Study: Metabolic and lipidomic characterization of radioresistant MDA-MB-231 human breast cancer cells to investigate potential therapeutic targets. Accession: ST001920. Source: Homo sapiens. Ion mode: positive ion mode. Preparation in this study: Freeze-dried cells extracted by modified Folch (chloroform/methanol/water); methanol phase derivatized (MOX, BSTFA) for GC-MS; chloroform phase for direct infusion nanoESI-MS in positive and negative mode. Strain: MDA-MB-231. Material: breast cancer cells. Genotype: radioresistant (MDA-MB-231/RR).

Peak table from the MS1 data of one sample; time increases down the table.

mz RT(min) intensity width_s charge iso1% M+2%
823.1 0.62 2.0e4 1 - - -
657.0 0.62 2.0e4 2 - - -
895.1 0.63 3.1e4 5 - - -
758.1 0.63 3.1e4 6 - - -
614.9 0.63 2.9e4 6 - - -
584.4 0.63 2.1e4 1 - - -
773.5 0.63 2.0e4 12 - - -
784.6 0.63 4.1e4 11 - - -
1035.2 0.63 2.9e4 5 - - -
790.5 0.63 2.7e4 5 - - -
718.4 0.63 2.4e4 9 - - -
577.9 0.63 4.0e4 7 - - -
508.6 0.63 2.8e4 6 - - -
895.0 0.63 2.6e4 3 - - -
704.8 0.63 2.5e4 3 1 67 -
1168.8 0.63 2.0e4 1 - - -
895.3 0.63 3.8e4 9 - - -
532.5 0.63 2.9e4 1 - - -
707.7 0.63 2.9e4 1 - - -
775.8 0.63 2.3e4 7 - - -
1169.4 0.63 2.2e4 5 - - -
833.8 0.63 2.1e4 5 - - -
1042.4 0.63 2.1e4 6 - - -
829.2 0.63 2.1e4 9 - - -
785.0 0.63 3.6e4 4 - - -
810.4 0.63 2.6e4 2 - - -
564.6 0.63 2.1e4 1 - - -
744.6 0.64 2.8e4 1 - - -
985.8 0.64 2.5e4 2 - - -
1035.9 0.64 3.8e4 3 1 81 -
622.9 0.64 2.7e4 6 - - -
639.0 0.64 2.5e4 6 - - -
587.0 0.64 2.2e4 1 - - -
828.9 0.64 2.1e4 4 - - -
686.4 0.64 2.0e4 1 - - -
591.8 0.64 2.7e4 5 - - -
626.8 0.64 2.6e4 3 - - -
795.7 0.64 2.6e4 7 - - -
815.6 0.64 2.4e4 4 - - -
986.3 0.64 2.4e4 9 - - -
